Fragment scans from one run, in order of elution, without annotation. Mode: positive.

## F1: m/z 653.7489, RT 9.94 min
99.077   1
117.086   2
157.116   1
175.126   2
233.164   2
313.187   1
371.225   1
389.234   2
391.217   1
405.229   1
446.266   2
447.272   1
449.254   1
505.314   2
563.355   1
621.396   1
651.665   1
653.749   100

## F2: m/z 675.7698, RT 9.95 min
117.086   43
133.081   48
313.183   44
319.158   49
374.215   47
389.236   49
432.252   62
438.270   49
447.276   81
461.275   50
461.775   47
490.290   50
505.313   54
519.309   54
653.412   95
653.742   100
654.078   54
673.405   43

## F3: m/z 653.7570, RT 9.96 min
117.088   1
233.168   1
342.208   1
347.194   1
371.233   1
389.240   1
405.236   1
438.277   1
446.272   1
447.279   2
463.277   1
475.291   1
503.311   1
505.320   2
563.360   2
579.357   1
621.399   2
653.756   100

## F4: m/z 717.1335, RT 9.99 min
115.073   1
133.082   1
157.120   1
233.167   1
359.215   1
388.236   1
419.252   1
424.263   1
432.258   1
439.263   1
446.271   1
475.296   1
535.333   1
563.369   1
607.394   1
668.432   2
668.771   1
717.133   100

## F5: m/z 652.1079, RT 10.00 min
117.088   54
175.129   39
255.150   44
313.191   39
371.228   36
389.243   76
405.237   56
438.279   52
446.278   67
447.282   100
463.276   50
475.296   36
505.327   54
533.336   41
563.364   54
621.405   60
637.398   47
649.414   50

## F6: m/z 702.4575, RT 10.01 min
87.044   2
117.089   2
361.210   1
417.251   2
419.252   2
424.257   2
424.762   1
433.267   1
446.274   2
475.291   1
482.304   2
489.298   1
653.421   3
653.758   3
654.092   2
699.455   2
700.929   1
702.457   100

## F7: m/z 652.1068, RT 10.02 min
117.089   49
175.128   29
371.234   43
389.243   46
417.259   36
447.282   100
463.272   35
475.294   35
475.798   44
504.315   32
505.327   41
533.830   29
637.399   42
648.749   53
649.083   43
649.418   45
649.667   34
649.909   62

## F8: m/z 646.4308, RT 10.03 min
186.121   48
191.123   68
313.195   55
331.199   49
347.195   61
380.236   72
389.243   94
405.238   56
438.280   100
446.274   66
447.285   97
463.281   68
467.299   70
496.322   48
504.318   61
504.816   71
505.323   45
562.353   56

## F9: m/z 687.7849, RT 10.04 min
108.084   1
115.073   2
117.089   4
157.119   2
175.130   2
313.192   2
361.211   2
419.254   2
424.265   2
447.288   2
453.284   3
540.339   2
639.080   4
639.417   2
639.749   2
651.416   1
668.103   2
687.784   100

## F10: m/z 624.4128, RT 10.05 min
87.042   2
108.084   3
117.089   3
175.130   4
371.236   3
389.244   4
393.963   5
413.967   2
447.286   4
460.289   3
477.979   3
505.321   3
535.337   2
539.998   6
558.005   3
621.404   3
622.018   36
624.410   100

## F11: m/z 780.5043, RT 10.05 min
117.088   3
177.106   2
343.199   2
410.245   2
447.274   2
475.289   2
519.314   2
570.351   2
687.790   2
702.465   2
717.134   2
726.452   4
731.474   4
731.809   7
732.144   5
732.480   3
732.813   2
780.507   100

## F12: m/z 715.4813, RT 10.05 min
186.119   41
363.193   41
389.245   63
409.258   45
425.253   40
438.276   49
447.287   81
454.272   47
483.295   63
505.325   41
563.364   57
595.355   41
621.408   43
679.445   49
711.789   100
712.126   70
712.458   61
712.791   58

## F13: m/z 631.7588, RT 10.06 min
117.088   86
351.218   68
361.212   90
366.225   55
389.244   67
395.241   69
419.254   72
424.264   89
431.268   68
447.287   74
453.287   76
453.786   57
460.293   60
467.305   84
477.290   57
482.307   100
505.326   59
540.345   72

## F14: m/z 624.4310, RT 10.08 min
117.092   1
313.204   1
375.241   2
389.255   2
433.283   2
447.298   2
455.991   1
477.994   1
489.831   1
491.324   1
505.340   2
506.345   1
540.014   3
563.379   1
607.408   1
621.423   1
622.039   13
624.430   100

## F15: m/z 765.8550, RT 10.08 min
117.094   2
133.089   2
175.135   1
363.204   1
391.235   1
403.257   2
432.281   2
439.291   1
446.291   2
475.310   1
519.338   1
548.369   1
711.805   2
716.816   4
717.155   4
717.487   5
717.828   2
765.856   100

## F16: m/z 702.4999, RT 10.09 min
99.087   1
117.096   1
133.091   1
157.109   1
380.258   1
389.267   1
403.265   1
403.767   1
409.281   1
432.288   1
438.302   1
447.309   1
461.310   1
490.328   1
505.354   1
563.402   1
621.446   1
702.500   100

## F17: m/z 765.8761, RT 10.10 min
99.084   1
133.092   2
363.209   1
382.239   1
405.268   1
407.239   2
425.775   1
447.312   1
461.301   1
512.341   1
535.370   2
541.358   2
665.482   1
716.846   2
717.174   3
717.509   4
717.850   3
765.876   100

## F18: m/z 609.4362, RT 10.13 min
117.096   2
157.128   1
175.141   1
313.211   1
331.222   2
351.242   1
389.266   2
409.281   2
438.302   1
447.309   3
448.317   2
467.327   1
487.342   1
505.352   2
506.353   1
563.397   2
603.433   1
609.437   100

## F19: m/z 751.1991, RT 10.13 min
117.096   2
133.092   1
175.138   1
233.183   1
388.254   1
424.283   1
433.291   1
446.304   2
463.306   1
555.891   1
687.824   1
696.819   1
702.164   3
702.503   2
702.834   3
703.162   1
732.184   1
751.200   100

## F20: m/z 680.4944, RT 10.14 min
117.095   94
175.140   60
331.221   48
352.228   65
380.256   86
381.248   82
389.266   79
391.246   60
409.277   53
410.274   100
439.295   100
447.310   89
468.318   76
468.819   51
497.342   48
505.353   59
526.863   51
658.134   54

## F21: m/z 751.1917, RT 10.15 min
115.079   1
117.094   2
175.137   2
233.181   1
313.206   1
373.242   1
380.257   1
389.249   2
418.265   1
433.285   1
453.284   1
476.307   1
505.344   2
667.437   1
673.134   1
702.830   1
749.545   1
751.192   100

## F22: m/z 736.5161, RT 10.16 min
117.096   1
172.112   1
175.137   1
191.132   1
333.198   1
366.229   1
405.261   1
424.283   1
446.294   1
561.378   1
672.801   1
673.485   1
682.468   1
687.483   3
687.814   1
688.153   3
695.483   1
736.517   100

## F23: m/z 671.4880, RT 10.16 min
117.093   75
186.129   68
313.208   60
331.222   69
351.233   67
388.256   81
389.261   92
405.256   75
417.278   76
446.292   77
447.306   100
475.316   86
504.346   73
505.347   73
563.392   75
621.441   60
637.431   62
668.801   62

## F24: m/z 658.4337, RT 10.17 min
117.090   2
313.192   1
389.242   2
395.242   1
409.255   1
419.253   1
424.265   1
433.267   1
447.285   2
453.285   1
467.303   1
477.296   1
505.324   2
535.335   1
593.375   1
621.406   2
651.421   1
658.433   100

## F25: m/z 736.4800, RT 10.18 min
366.222   1
389.242   1
410.255   1
424.257   1
431.770   1
439.275   1
491.308   1
511.321   1
555.352   1
672.821   1
673.444   1
679.447   1
687.447   1
687.782   1
688.119   1
688.453   1
723.472   1
736.481   100

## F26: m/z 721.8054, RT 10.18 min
115.074   1
133.083   1
175.129   2
361.212   1
388.236   2
405.236   2
417.260   1
424.758   1
433.271   1
453.281   1
518.319   1
672.775   3
673.108   4
673.443   3
673.775   1
695.441   1
702.124   1
721.805   100

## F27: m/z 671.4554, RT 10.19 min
186.120   56
233.167   54
313.194   60
347.196   65
389.244   87
417.256   58
446.280   60
447.284   100
463.279   60
467.298   66
467.802   72
475.797   85
505.323   84
521.321   65
563.365   93
621.408   72
637.400   63
668.433   70

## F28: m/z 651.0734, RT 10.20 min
313.175   69
361.193   75
371.214   56
380.220   61
389.225   94
395.224   100
395.727   55
409.240   82
409.741   53
419.230   65
424.245   74
438.256   100
447.260   98
453.262   84
467.279   68
482.279   71
511.304   75
649.378   59

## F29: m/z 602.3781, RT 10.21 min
99.075   38
115.067   31
117.084   66
313.174   35
331.186   47
351.202   40
380.219   54
380.721   28
389.221   100
409.240   98
410.238   32
438.257   51
447.261   87
467.274   53
496.296   45
505.299   38
554.332   29
563.341   31

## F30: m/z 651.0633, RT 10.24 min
117.081   86
147.087   55
175.119   65
313.171   62
361.191   67
366.197   59
395.217   100
409.231   54
419.226   85
424.238   83
447.258   80
452.245   55
460.258   58
467.273   64
477.264   54
482.272   98
621.365   57
649.367   61

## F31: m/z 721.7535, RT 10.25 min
117.081   2
377.182   1
389.217   1
403.211   1
409.222   1
432.230   1
447.253   1
467.265   1
489.271   1
490.266   1
505.287   1
519.287   1
547.303   1
548.304   1
563.329   1
621.364   1
679.394   1
721.754   100

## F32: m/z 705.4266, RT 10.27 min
117.080   62
175.116   60
389.217   65
391.191   62
410.220   85
438.245   67
447.250   92
468.257   66
497.276   53
505.288   71
526.300   67
563.327   54
658.049   87
658.384   68
658.720   61
679.396   100
702.406   75
702.740   63

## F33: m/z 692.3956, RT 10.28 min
87.036   1
99.071   1
115.062   2
117.079   2
347.163   1
389.211   1
405.198   2
417.220   1
431.734   1
447.243   2
475.252   1
504.275   2
505.276   1
621.354   2
643.706   2
644.037   3
644.365   2
692.395   100

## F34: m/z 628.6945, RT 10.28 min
108.076   3
115.062   2
175.113   2
233.150   2
331.175   2
342.188   1
389.210   4
408.207   1
409.220   3
438.243   2
438.740   2
447.244   3
467.265   2
505.279   2
506.283   2
563.316   3
621.355   3
628.693   100

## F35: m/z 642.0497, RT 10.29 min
117.081   43
175.113   48
351.186   43
373.196   42
375.194   43
389.210   54
402.220   54
431.233   46
433.234   100
447.247   72
460.250   56
489.264   43
491.269   57
505.281   56
563.315   40
607.343   39
621.356   41

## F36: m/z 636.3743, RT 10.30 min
117.079   100
175.115   66
371.201   65
373.201   70
389.208   65
402.216   74
409.224   71
431.232   55
431.730   60
433.232   97
438.241   66
447.244   80
460.250   69
489.266   62
489.770   63
491.266   60
496.281   56
505.284   51

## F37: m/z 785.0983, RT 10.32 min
389.195   4
409.220   3
460.744   3
498.247   3
692.053   3
692.378   5
692.713   3
706.723   4
707.387   3
736.085   3
736.395   3
736.742   4
737.420   3
740.742   4
741.078   4
741.400   2
741.742   2
785.102   100

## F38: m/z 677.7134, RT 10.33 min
117.079   2
389.204   2
424.222   2
447.239   2
453.237   2
477.252   2
505.268   2
621.346   2
629.014   3
629.356   2
642.089   2
651.348   2
658.033   1
674.856   2
675.109   1
675.365   2
675.613   2
677.712   100

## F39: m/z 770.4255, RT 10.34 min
117.077   2
367.171   2
418.208   2
446.228   2
467.245   2
490.253   2
512.250   2
534.279   2
564.293   2
621.343   2
692.053   2
692.391   2
692.719   2
706.715   3
721.392   3
721.728   4
722.073   2
770.427   100

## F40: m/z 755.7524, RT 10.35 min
117.076   1
133.073   1
191.108   1
409.216   1
410.201   1
424.217   2
447.240   2
475.746   2
482.256   1
548.289   1
549.299   1
692.045   1
706.726   3
707.059   4
707.394   4
707.714   2
751.435   1
755.754   100

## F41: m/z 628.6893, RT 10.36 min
313.163   1
331.171   1
371.199   1
380.203   1
389.205   2
409.221   1
438.241   2
447.242   2
467.256   1
496.270   1
496.776   1
505.278   1
525.293   1
563.315   2
564.316   1
619.332   1
621.348   2
628.690   100

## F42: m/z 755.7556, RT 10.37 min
186.100   1
424.220   1
433.227   1
461.233   1
497.253   1
533.280   1
540.307   1
542.274   1
677.716   1
692.386   1
706.721   3
707.063   4
707.397   2
707.739   1
711.382   1
725.397   1
737.425   1
755.757   100

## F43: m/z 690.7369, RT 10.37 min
117.080   79
186.102   57
380.203   65
389.206   76
405.196   79
409.221   100
417.217   70
446.232   87
447.242   64
463.234   68
475.253   59
504.269   65
505.274   59
563.312   60
621.346   92
679.382   56
687.381   83
687.713   59

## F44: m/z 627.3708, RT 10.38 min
117.080   33
313.162   36
331.171   28
380.200   40
380.701   32
389.205   66
409.219   58
429.237   25
438.238   41
438.735   26
447.242   100
467.255   27
496.272   25
505.276   74
506.281   27
525.288   26
563.316   47
621.350   58

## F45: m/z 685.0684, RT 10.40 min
371.197   72
380.206   64
388.206   66
389.204   89
405.207   53
417.218   53
438.241   100
446.240   79
447.245   75
475.254   60
505.278   56
563.313   58
628.691   57
629.028   96
629.366   56
662.717   76
663.044   71
663.379   60

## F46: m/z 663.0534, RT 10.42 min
115.062   1
117.081   1
175.116   1
186.107   3
313.169   2
331.176   2
380.208   2
389.213   2
429.246   1
431.237   2
433.235   1
447.251   2
460.254   2
505.286   2
506.288   1
563.321   2
621.359   1
663.054   100

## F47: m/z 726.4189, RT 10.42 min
117.079   1
359.193   1
389.212   1
395.210   1
424.228   2
447.252   1
453.753   2
468.254   1
497.263   2
677.391   4
677.725   5
678.061   5
678.389   2
678.401   2
678.725   2
706.754   1
722.647   1
726.419   100

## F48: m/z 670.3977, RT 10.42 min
99.072   64
117.078   77
337.177   69
351.192   67
361.182   73
373.198   64
380.208   86
409.227   98
419.219   91
424.232   82
438.244   80
447.253   82
453.250   100
460.762   64
467.259   65
505.282   63
511.282   69
629.034   65

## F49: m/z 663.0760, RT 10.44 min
117.083   2
389.225   1
402.231   1
409.239   1
431.252   2
433.251   1
438.259   1
438.759   1
447.268   1
460.268   1
467.276   1
489.292   1
491.290   1
505.303   2
506.308   1
621.382   2
661.407   1
663.077   100

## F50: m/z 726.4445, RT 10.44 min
117.082   1
352.189   1
381.215   1
389.223   1
395.224   1
424.244   1
439.250   1
447.261   1
468.266   1
482.280   1
584.344   1
677.413   2
677.747   2
678.083   2
678.421   1
679.415   1
723.437   1
726.445   100

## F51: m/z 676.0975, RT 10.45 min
117.084   67
361.195   100
366.207   68
380.218   79
389.226   76
419.237   65
424.245   78
447.265   81
453.263   94
467.276   58
477.275   57
482.279   77
505.305   64
549.325   55
563.341   75
621.377   56
628.722   58
651.388   65

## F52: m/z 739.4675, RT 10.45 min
133.076   36
377.189   36
380.219   65
432.243   68
447.264   48
461.266   56
461.763   40
490.280   55
505.306   45
548.325   37
549.323   49
692.082   39
692.429   41
725.423   37
735.774   100
736.105   52
736.447   94
736.776   39

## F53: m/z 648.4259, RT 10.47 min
117.089   2
175.131   2
233.169   2
331.204   3
342.215   1
351.215   2
389.240   3
409.253   3
438.272   2
447.284   4
458.298   1
466.288   1
467.293   2
505.322   2
563.364   2
621.406   3
645.918   2
648.425   100

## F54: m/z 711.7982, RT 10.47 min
175.129   1
233.170   2
331.200   1
366.221   1
388.232   1
409.254   1
446.273   2
447.284   2
475.291   1
505.322   2
662.773   3
663.101   3
663.433   4
664.095   1
678.929   1
692.450   2
709.449   2
711.798   100

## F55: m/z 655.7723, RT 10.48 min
117.088   81
371.235   73
373.229   85
380.234   52
389.243   54
402.250   60
409.256   98
431.269   88
433.266   56
438.277   81
460.292   100
460.792   52
467.297   69
489.310   71
489.811   52
496.324   61
518.329   62
653.161   70

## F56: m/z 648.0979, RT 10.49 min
137.103   1
175.130   1
186.122   1
313.195   1
371.239   2
380.239   2
389.246   2
409.259   1
438.281   1
447.286   3
467.302   2
505.328   1
525.344   1
563.367   2
621.409   2
645.410   1
645.662   2
648.098   100

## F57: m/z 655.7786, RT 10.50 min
117.090   72
175.129   63
344.215   60
373.228   67
375.230   85
380.741   51
389.243   52
402.251   83
409.260   73
431.273   100
431.771   62
433.270   82
460.294   96
460.796   57
467.302   62
489.313   79
491.311   68
547.353   54

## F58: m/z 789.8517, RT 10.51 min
396.751   4
475.292   3
482.833   3
497.313   3
519.320   3
678.109   4
711.456   3
711.807   4
712.138   3
726.138   4
726.481   4
737.472   3
740.818   5
741.153   6
741.486   6
741.818   5
742.151   4
789.853   100

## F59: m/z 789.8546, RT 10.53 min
117.092   2
144.073   3
349.177   2
396.234   3
423.252   3
424.250   2
425.762   3
526.825   2
621.391   4
648.097   2
711.805   3
712.142   4
740.821   4
741.159   5
741.507   4
745.500   3
785.855   2
789.853   100

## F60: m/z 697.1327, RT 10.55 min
115.076   1
117.090   2
175.129   1
389.245   1
409.260   1
424.267   1
447.285   1
453.290   1
467.810   1
511.329   1
535.344   1
563.367   2
593.379   1
621.414   1
648.435   2
648.768   3
649.106   1
697.133   100

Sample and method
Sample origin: Mus musculus
Acquired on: maXis
Study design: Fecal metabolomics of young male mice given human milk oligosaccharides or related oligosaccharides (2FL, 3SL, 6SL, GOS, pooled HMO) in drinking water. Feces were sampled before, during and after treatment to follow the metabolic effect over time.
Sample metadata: treatment stage: Treatment; time: day of treatment: d4; treatment: 2FL in drinking water; material: feces; method: C18 reverse phase, positive ESI LC-MS/MS
